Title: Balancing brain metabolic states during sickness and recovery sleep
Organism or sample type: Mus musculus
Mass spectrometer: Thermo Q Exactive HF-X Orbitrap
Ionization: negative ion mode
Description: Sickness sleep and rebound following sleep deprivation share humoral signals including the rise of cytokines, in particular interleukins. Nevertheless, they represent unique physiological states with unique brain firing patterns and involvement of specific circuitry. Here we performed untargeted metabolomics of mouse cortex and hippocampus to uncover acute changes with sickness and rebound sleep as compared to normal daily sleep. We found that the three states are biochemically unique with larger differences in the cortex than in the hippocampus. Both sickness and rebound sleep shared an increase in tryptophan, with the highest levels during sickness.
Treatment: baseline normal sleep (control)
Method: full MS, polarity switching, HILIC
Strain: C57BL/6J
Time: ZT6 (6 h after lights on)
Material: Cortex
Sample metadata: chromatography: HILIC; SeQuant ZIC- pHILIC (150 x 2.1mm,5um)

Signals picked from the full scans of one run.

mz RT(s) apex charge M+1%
297.0469 87 2.8e5 - -
820.5724 88 4.2e6 1 51
269.2486 88 2.6e6 - -
297.2432 88 2.0e6 1 23
71.0677 88 9.7e5 - -
177.0920 88 8.4e5 - -
71.0683 88 8.2e5 - -
201.1132 88 8.0e5 - -
282.2708 88 6.7e5 - -
284.2277 88 6.1e5 - -
723.5961 88 5.7e5 - -
186.1135 88 5.4e5 - -
794.5563 88 5.4e5 1 37
189.0920 88 5.3e5 - -
792.5414 88 5.1e5 - -
215.1652 88 4.6e5 - -
870.5874 88 4.1e5 1 63
894.5876 88 3.6e5 - -
371.2802 88 2.8e5 - -
844.5657 88 2.7e5 - -
205.1597 89 2.8e6 1 18
70.5710 89 9.8e5 - -
70.5716 89 9.0e5 - -
145.0505 89 7.5e5 - -
758.5713 89 3.7e5 1 43
868.5698 89 3.5e5 1 60
183.0814 89 2.7e5 - -
296.2593 91 3.3e6 1 18
129.0920 91 2.9e6 - -
401.2907 91 2.3e6 1 23
299.2588 91 7.2e5 - -
219.1026 91 7.2e5 - -
848.6034 91 6.2e5 - -
673.4814 91 5.3e5 1 39
336.3272 91 4.9e5 - -
355.1679 91 4.0e5 - -
209.1182 91 3.9e5 - -
268.2644 91 3.8e5 - -
211.1339 91 3.4e5 - -
85.0294 92 1.7e6 - -
280.2649 92 1.0e6 1 22
358.3043 92 1.0e6 - -
395.2436 92 9.4e5 1 32
285.1260 92 8.8e5 1 27
393.2777 92 6.4e5 - -
185.1182 92 6.3e5 - -
329.2695 92 6.2e5 - -
277.1556 92 6.1e5 - -
125.0970 92 4.9e5 - -
283.1771 92 4.2e5 - -
373.2594 92 3.6e5 - -
297.2798 92 3.6e5 - -
283.3526 92 3.4e5 - -
163.0764 92 3.2e5 - -
283.2417 92 3.0e5 - -
191.0713 92 2.8e5 - -
182.9640 93 4.3e6 - -
133.0657 93 2.8e6 1 10
298.2749 93 1.7e6 1 14
184.9611 93 1.5e6 - -
344.2806 93 8.5e5 1 24
457.1868 93 7.2e5 1 31
312.2543 93 6.5e5 - -
255.2652 93 6.3e5 - -
385.1785 93 4.3e5 - -
281.8811 93 4.0e5 - -
284.6577 93 3.7e5 - -
129.0920 94 4.4e6 - -
283.2570 94 3.4e6 1 25
283.3007 94 2.2e6 1 20
314.2699 94 1.1e6 1 27
97.0294 94 1.0e6 - -
145.0869 94 9.9e5 - -
282.2728 94 9.5e5 - -
282.2711 94 8.2e5 - -
284.2587 94 7.2e5 - -
175.0974 94 6.6e5 - -
326.2700 94 6.3e5 - -
843.5601 94 6.2e5 - -
282.3182 94 6.1e5 - -
255.2253 94 5.7e5 - -
173.1182 94 5.1e5 - -
221.1182 94 4.5e5 - -
310.2385 94 4.2e5 - -
105.9603 94 3.5e5 - -
700.5021 94 3.4e5 - -
169.1233 94 3.1e5 - -
229.1445 94 3.0e5 - -
197.1183 94 3.0e5 - -
648.4252 94 2.7e5 - -
185.0276 95 1.7e6 - -
112.9855 95 1.7e6 - -
141.0920 95 4.3e5 - -
155.1077 96 6.2e5 - -
528.3095 96 5.5e5 - -
167.0712 96 4.2e5 - -
153.0920 96 4.1e5 - -
212.1655 96 3.8e5 - -
185.0277 97 3.4e6 1 9
226.1812 97 8.4e5 - -
